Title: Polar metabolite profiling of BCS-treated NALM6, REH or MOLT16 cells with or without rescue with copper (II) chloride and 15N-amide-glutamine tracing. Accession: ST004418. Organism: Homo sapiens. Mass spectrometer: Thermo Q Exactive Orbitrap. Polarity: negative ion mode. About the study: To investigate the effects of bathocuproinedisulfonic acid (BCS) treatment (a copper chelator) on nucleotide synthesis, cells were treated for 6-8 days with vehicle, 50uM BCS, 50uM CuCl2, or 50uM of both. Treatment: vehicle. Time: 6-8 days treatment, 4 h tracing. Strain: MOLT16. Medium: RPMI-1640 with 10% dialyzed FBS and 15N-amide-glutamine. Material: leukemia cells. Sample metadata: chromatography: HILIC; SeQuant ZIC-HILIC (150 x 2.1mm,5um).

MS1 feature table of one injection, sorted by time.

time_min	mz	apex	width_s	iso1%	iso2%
1.88	182.029	2.3e5	19	-	-
1.88	742.541	2.1e5	33	-	-
1.88	349.031	1.9e5	11	-	-
1.88	229.987	1.9e5	12	-	-
1.88	807.597	1.8e5	12	-	-
1.88	226.110	1.7e5	16	-	-
1.88	341.061	1.7e5	12	-	-
1.88	832.986	1.6e5	7	-	-
1.90	269.213	3.5e5	17	-	-
1.90	426.988	3.0e5	17	-	-
1.90	383.009	2.7e5	9	-	-
1.90	318.999	2.6e5	13	-	-
1.90	304.066	2.6e5	12	-	-
1.90	227.203	1.5e6	17	-	-
1.90	763.562	7.3e5	32	47	18
1.90	423.036	5.0e5	8	-	-
1.90	213.187	4.3e5	20	-	-
1.90	422.769	4.0e5	16	-	-
1.90	378.816	3.9e5	6	-	-
1.90	239.061	3.8e5	10	-	-
1.90	798.250	3.3e5	17	-	-
1.90	528.274	3.2e5	16	32	-
1.90	852.578	3.1e5	28	-	-
1.90	352.982	3.1e5	17	-	-
1.90	239.130	3.1e5	22	-	-
1.90	271.229	3.0e5	19	-	-
1.90	226.031	2.7e5	7	-	-
1.90	363.979	2.6e5	19	-	-
1.90	740.511	2.1e5	13	-	-
1.90	211.135	2.1e5	34	-	-
1.90	168.985	2.0e5	42	-	-
1.90	249.187	1.9e5	4	-	-
1.90	267.161	1.9e5	16	-	-
1.90	195.140	1.8e5	16	-	-
1.90	327.164	1.7e5	7	-	-
1.90	225.930	1.7e5	7	-	-
1.90	423.053	1.5e5	7	-	-
1.90	154.049	1.4e5	12	-	-
1.92	455.973	5.8e5	22	-	-
1.92	236.106	1.9e5	15	-	-
1.93	274.003	6.1e5	44	-	-
1.93	212.003	4.2e5	25	-	-
1.93	379.199	3.5e5	5	-	-
1.93	423.224	3.4e5	4	22	-
1.93	506.979	3.1e5	40	32	-
1.93	223.029	2.8e5	7	-	-
1.93	234.065	2.7e5	10	-	-
1.93	378.805	2.7e5	6	-	-
1.93	229.018	2.7e5	16	-	-
1.93	209.156	2.4e5	17	-	-
1.93	249.150	2.3e5	13	-	-
1.93	181.993	2.2e5	17	-	-
1.95	350.985	4.4e5	16	-	-
1.95	185.156	3.6e5	22	-	-
1.95	503.975	3.0e5	12	26	-
1.95	332.976	3.0e5	14	-	-
1.95	213.151	3.0e5	16	-	-
1.95	233.156	2.9e5	34	-	-
1.95	153.994	2.9e5	6	-	-
1.95	269.140	2.5e5	13	-	-
1.95	241.182	2.1e5	16	-	-
1.95	716.525	1.8e5	26	-	-
1.95	551.958	1.8e5	13	-	-
1.95	423.044	1.7e5	7	-	-
1.95	243.197	1.7e5	12	-	-
1.95	285.208	1.7e5	10	-	-
1.95	106.997	1.4e5	29	-	-
1.97	482.256	3.2e5	24	-	-
1.98	171.141	1.0e6	28	19	-
1.98	393.023	5.2e5	19	-	-
1.98	258.008	4.4e5	24	-	-
1.98	584.358	3.9e5	17	-	-
1.98	251.484	3.3e5	13	-	-
1.98	122.993	3.2e5	32	-	-
1.98	210.042	3.0e5	28	-	-
1.98	227.166	1.8e5	16	-	-
1.98	145.016	1.7e5	36	-	-
1.98	500.279	1.6e5	15	-	-
1.98	221.156	1.5e5	19	-	-
1.99	456.975	9.3e5	13	22	39
2.00	349.978	6.3e5	13	-	-
2.00	135.032	5.0e5	10	-	-
2.00	744.556	2.8e5	54	-	-
2.00	205.161	2.6e5	42	-	-
2.00	894.589	1.9e5	15	-	-
2.00	482.758	1.5e5	26	-	-
2.00	253.145	1.5e5	12	-	-
2.00	582.343	1.5e5	16	-	-
2.02	498.290	2.2e5	16	-	-
2.02	639.900	2.6e5	15	26	-
2.02	378.811	2.5e5	18	-	-
2.02	585.362	2.0e5	10	-	-
2.02	236.485	2.0e5	6	-	-
2.02	209.096	2.0e5	15	-	-
2.02	300.045	1.6e5	10	-	-
2.02	896.603	1.6e5	12	-	-
2.02	273.479	1.5e5	7	-	-
2.02	376.974	1.4e5	10	-	-
2.05	556.327	2.8e5	16	35	-
2.05	201.114	2.2e5	22	-	-
2.05	215.166	2.1e5	17	-	-
2.05	115.042	1.8e5	28	-	-
2.05	845.575	1.8e5	22	-	-
2.05	199.135	1.8e5	22	-	-
2.05	135.947	1.7e5	26	-	-
2.05	423.235	1.6e5	9	-	-
2.05	379.209	1.5e5	9	-	-
2.07	333.092	9.0e5	15	21	-
2.07	192.050	1.4e6	15	13	-
2.07	165.042	1.3e6	23	-	-
2.07	289.102	3.2e5	16	-	-
2.09	316.040	5.4e5	19	18	-
2.09	332.072	3.1e5	16	-	-
2.10	242.053	7.6e5	13	14	-
2.10	376.062	5.1e5	18	21	-
2.10	177.093	3.1e5	20	-	-
2.10	591.944	2.5e5	13	26	-
2.10	269.105	1.7e5	13	-	-
2.10	214.010	1.4e5	10	-	-
2.12	279.045	2.7e5	16	-	-
2.12	80.965	5.6e5	147	-	-
2.12	135.032	3.9e5	23	-	-
2.12	212.013	3.4e5	16	-	-
2.12	123.017	3.3e5	28	-	-
2.12	185.120	2.5e5	29	-	-
2.12	226.182	2.2e5	38	-	-
2.15	272.051	6.3e5	18	-	-
2.15	334.033	1.9e5	13	-	-
2.15	775.549	1.7e5	25	-	-
2.17	143.109	1.3e6	29	11	-
2.17	378.024	9.2e5	16	-	-
2.17	770.056	7.0e5	19	42	18
2.17	151.011	6.7e5	26	-	-
2.17	273.067	2.7e5	13	19	-
2.17	152.019	2.4e5	18	-	-
2.17	149.011	1.9e5	18	-	-
2.19	284.051	4.5e5	16	-	-
2.19	254.053	5.4e5	13	11	16
2.19	393.982	3.8e5	13	15	-
2.19	322.074	2.1e5	9	-	-
2.19	228.023	1.9e5	6	-	-
2.19	182.039	1.7e5	15	-	-
2.19	448.308	1.7e5	16	22	-
2.21	272.063	1.5e6	15	-	-
2.22	197.997	2.6e5	12	-	-
2.22	221.083	2.1e5	16	-	-
2.22	366.064	2.0e5	12	-	-
2.22	96.960	1.4e5	15	-	-
2.22	413.065	1.4e5	13	-	-
2.24	268.073	1.2e6	12	17	-
2.24	457.054	6.5e5	12	21	9
2.24	438.992	1.7e5	22	-	-
2.24	348.057	1.7e5	10	-	-
2.26	295.899	3.6e5	11	-	-
2.27	129.094	1.2e6	19	-	-
2.27	323.035	1.6e5	19	-	-
2.29	228.161	4.3e5	13	-	-
2.29	105.021	1.7e5	26	-	-
2.32	171.104	6.8e5	25	-	-
2.32	570.041	2.9e5	9	24	-
2.32	285.995	2.3e5	11	-	-
2.32	213.080	1.6e5	23	-	-
2.34	561.970	1.8e5	13	22	-
2.34	423.021	1.7e5	19	-	-
2.37	547.079	3.9e5	6	20	-
2.37	164.060	2.5e5	7	-	-
2.37	246.089	2.4e5	11	-	-
2.37	267.063	2.3e5	15	-	-
2.37	150.021	1.4e5	9	-	-
2.37	691.068	1.4e5	9	63	-
2.38	430.073	1.5e5	9	-	-
2.39	503.983	9.9e5	4	24	-
2.39	458.068	5.7e5	10	20	-
2.39	207.013	4.2e5	12	-	-
2.39	206.058	3.6e5	12	-	-
2.39	195.005	2.3e5	7	-	-
2.39	165.994	2.3e5	9	-	-
2.39	163.078	2.2e5	28	-	-
2.39	318.986	1.8e5	12	-	-
2.39	122.004	1.5e5	7	-	-
2.41	527.035	3.1e5	9	24	-
2.41	560.993	1.6e5	6	-	-
2.41	236.003	2.3e6	7	12	6
2.41	141.984	1.8e6	7	-	-
2.41	125.990	1.7e6	9	-	-
2.41	192.014	1.2e6	9	-	-
2.41	201.974	1.2e6	9	-	-
2.41	126.997	1.2e6	10	-	-
2.41	279.993	9.1e5	6	17	-
2.41	127.987	6.7e5	9	-	-
2.41	703.997	6.5e5	9	-	-
2.41	197.013	6.5e5	7	-	-
2.41	143.981	6.4e5	7	-	-
2.41	128.995	4.3e5	7	-	-
2.41	204.079	3.0e5	10	-	-
2.41	255.061	2.7e5	7	-	-
2.41	183.104	2.2e5	7	-	-
2.41	396.034	1.9e5	10	-	-
2.41	350.013	1.9e5	13	-	-
2.41	93.035	1.7e5	73	-	-
2.41	623.981	1.7e5	6	-	-
2.41	443.039	1.5e5	6	-	-
2.41	428.057	1.5e5	8	-	-
2.43	277.029	1.2e6	8	12	-
2.44	518.052	1.4e6	6	28	-
2.44	334.051	1.3e6	6	19	-
2.44	157.088	4.5e5	20	-	-
2.44	561.149	3.7e5	7	49	-
2.44	112.987	3.6e5	6	-	-
2.44	206.005	3.3e5	10	-	-
2.44	677.052	3.3e5	7	27	-
2.44	173.120	3.0e5	12	-	-
2.44	260.050	2.6e5	4	-	-
2.44	339.084	2.0e5	18	-	-
2.44	149.995	1.9e5	18	-	-
2.44	664.057	1.8e5	12	-	-
2.44	101.025	1.4e5	19	-	-
2.44	256.074	1.4e5	9	-	-
2.46	491.107	7.1e5	6	26	-
2.46	515.982	5.5e5	7	-	-
2.46	229.024	4.0e5	18	-	-
2.46	267.099	3.3e5	6	-	-
2.46	683.039	1.5e5	26	-	-
2.46	134.050	1.6e6	7	-	-
2.46	497.094	1.4e6	12	23	8
2.46	253.047	1.4e6	6	-	-
2.46	150.045	1.4e6	7	-	-
2.46	117.048	1.3e6	7	-	-
2.46	122.027	1.3e6	7	-	-
2.46	137.037	1.3e6	10	-	-
2.46	105.047	1.3e6	7	-	-
2.46	167.048	1.2e6	10	-	-
2.46	94.030	9.9e5	6	-	-
2.46	112.042	9.5e5	6	-	-
2.46	259.034	9.3e5	9	12	-
2.46	109.042	9.3e5	13	-	-
2.46	93.046	7.0e5	6	-	-
2.46	95.025	6.7e5	10	-	-
2.46	106.018	6.6e5	12	-	-
2.46	111.058	5.6e5	4	-	-
2.46	153.024	5.0e5	19	-	-
2.46	140.037	4.7e5	12	-	-
2.46	238.050	4.6e5	3	-	-
2.46	139.053	4.5e5	12	-	-
2.46	119.027	4.2e5	12	-	-
2.46	110.026	2.8e5	77	-	-
2.46	209.004	2.6e5	4	-	-
2.46	312.996	2.4e5	3	-	-
2.46	86.025	2.4e5	31	-	-
2.46	385.035	2.3e5	9	-	-
2.46	435.063	2.3e5	4	-	-
2.46	166.065	2.3e5	9	-	-
2.46	278.013	2.0e5	28	-	-
2.46	505.123	1.9e5	6	20	-
2.46	476.079	1.9e5	4	-	-
2.46	362.046	1.9e5	13	-	-
2.46	513.068	1.8e5	4	-	-
2.46	122.040	1.8e5	9	-	-
2.46	275.008	1.6e5	6	-	-
2.46	575.996	1.6e5	3	-	-
2.49	199.009	4.0e5	10	-	-
2.49	129.057	2.3e5	15	-	-
2.49	82.030	1.9e5	7	-	-
2.51	147.058	1.3e6	23	-	-
2.51	177.032	6.6e5	41	-	-
2.51	584.111	3.9e5	25	34	-
2.51	829.581	2.3e5	13	-	-
2.51	844.570	2.2e5	13	-	-
2.51	210.042	1.9e5	6	-	-
2.51	185.970	1.7e5	16	-	-
2.53	620.042	2.6e5	12	44	-
2.54	135.053	1.6e6	12	-	-
2.54	183.996	2.5e5	13	-	-
2.54	235.073	2.5e5	27	-	-
2.54	768.550	2.0e5	25	-	-
2.54	592.163	1.8e5	16	-	-
2.54	91.030	1.6e5	6	-	-
2.56	182.988	2.2e6	16	8	-
2.56	462.046	6.8e5	41	15	-
2.56	290.991	3.3e5	15	-	-
2.56	171.014	2.4e5	9	-	-
2.56	239.060	1.6e5	7	-	-
2.58	591.160	6.1e5	16	-	-
2.58	167.084	3.6e5	23	-	-
2.58	337.992	2.1e5	12	-	-
2.58	217.063	1.8e5	20	-	-
2.58	843.560	1.8e5	22	-	-
2.61	426.955	2.3e5	21	-	-
2.61	168.014	2.2e5	38	-	-
2.61	806.593	1.9e5	19	-	-
2.61	168.985	1.7e5	15	-	-
2.61	275.068	1.5e5	26	-	-
2.61	185.988	1.5e5	22	-	-
2.61	151.007	1.4e5	6	-	-
2.63	419.004	2.1e5	41	-	-
2.63	292.040	1.7e5	13	-	-
2.63	481.107	1.4e5	12	-	-
2.66	91.022	6.3e5	44	-	-
2.66	398.970	1.5e5	12	-	-
2.66	887.563	1.4e5	10	-	-
2.68	261.938	1.0e6	13	-	-
2.68	210.024	3.6e5	13	-	-
2.68	185.113	2.2e5	51	-	-
2.70	277.084	4.1e5	54	-	-
2.71	128.010	4.2e5	12	-	-
2.71	353.100	2.5e5	40	-	-
2.71	263.068	2.4e5	35	-	-
2.71	178.984	2.2e5	13	-	-
2.71	423.061	2.0e5	15	-	-
2.71	151.041	1.9e5	10	-	-
2.71	148.989	1.8e5	7	-	-
2.71	165.032	1.8e5	19	-	-
2.71	100.986	1.7e5	23	-	-
2.71	795.559	1.5e5	13	-	-
2.71	171.068	1.4e5	13	-	-
2.73	126.013	1.2e6	16	-	-
2.73	310.003	6.2e5	19	19	-
2.73	413.943	4.7e5	19	16	10
2.73	192.068	3.6e5	13	-	-
2.73	219.176	2.9e5	60	-	-
2.73	338.100	2.6e5	41	-	-
2.73	143.073	2.2e5	40	-	-
2.73	204.079	2.1e5	34	-	-
2.73	179.058	2.0e5	31	-	-
2.73	126.907	1.6e5	13	-	-
2.75	247.073	2.1e6	21	-	-
2.75	219.078	1.5e6	22	-	-
2.75	170.011	7.4e5	15	17	-
2.75	101.061	3.4e5	28	-	-
2.75	425.005	2.8e5	8	-	-
2.75	179.001	2.5e5	31	-	-
2.75	204.052	2.2e5	21	-	-
2.75	205.063	2.1e5	22	-	-
2.75	849.607	2.1e5	45	-	-
2.75	749.534	1.9e5	13	-	-
2.75	173.003	1.8e5	13	-	-
2.75	570.042	1.5e5	35	20	-
2.77	290.061	1.4e5	18	-	-
2.78	135.053	9.4e5	15	-	-
2.78	156.014	2.8e5	101	-	-
2.78	191.048	1.5e5	38	-	-
2.80	522.084	5.4e5	29	-	-
2.80	163.078	2.2e5	28	-	-
2.80	248.076	2.1e5	18	-	-
2.80	220.082	1.6e5	10	-	-
2.80	266.014	1.5e5	9	-	-
2.80	378.982	1.4e5	15	-	-
2.83	147.022	1.8e6	32	-	-
2.83	138.021	1.5e6	50	-	-
2.83	144.032	8.1e5	25	-	-
2.83	84.009	3.7e5	29	-	-
2.83	122.997	2.8e5	64	-	-
2.83	269.078	1.5e5	13	-	-
2.85	150.991	1.3e6	86	-	-
2.85	161.991	1.3e6	89	-	-
2.85	223.986	6.5e5	57	-	-
2.85	135.100	5.2e5	9	-	-
2.85	249.089	2.0e5	26	-	-
2.85	463.037	1.5e5	38	-	-
2.88	121.031	1.2e6	7	-	-
2.88	181.063	7.6e5	23	-	-
2.88	165.994	3.9e5	72	-	-
2.88	236.069	1.6e5	18	-	-
2.88	844.571	1.4e5	16	-	-
2.88	133.996	1.4e5	20	-	-
2.90	137.074	2.1e5	9	-	-
2.90	415.008	1.9e5	18	-	-
2.90	115.042	1.8e5	19	-	-
2.90	806.594	1.8e5	25	-	-
2.90	744.557	1.6e5	21	-	-
2.90	266.115	1.4e5	28	-	-
2.93	100.041	1.6e6	10	-	-
2.93	552.094	1.3e6	37	32	3
2.93	135.100	5.4e5	6	-	-
2.93	98.025	3.2e5	47	-	-
2.93	116.037	3.0e5	16	-	-
2.93	295.040	2.7e5	18	-	-
2.93	190.056	2.4e5	21	-	-
2.93	347.019	1.9e5	45	-	-
2.93	108.005	1.7e5	23	-	-
2.93	182.047	1.5e5	7	-	-
2.93	523.087	1.4e5	33	-	-
2.95	265.029	5.6e5	16	-	-
2.95	179.002	2.9e5	32	-	-
2.95	181.016	2.4e5	41	-	-
2.95	225.053	2.2e5	9	-	-
2.95	211.074	1.9e5	16	-	-
2.95	213.080	1.8e5	6	-	-
2.95	148.025	1.7e5	44	-	-
2.95	483.024	1.6e5	45	-	-
2.97	366.971	1.8e6	18	-	-
2.97	353.050	4.2e5	12	-	-
2.97	121.031	2.1e6	16	-	-
2.97	135.053	8.1e5	15	-	-
2.97	577.090	8.0e5	17	29	10
2.97	135.017	6.3e5	13	-	-
2.97	166.056	6.2e5	130	-	-
2.97	548.063	6.0e5	13	34	-
2.97	407.002	5.8e5	23	24	-
2.97	563.020	4.1e5	21	43	-
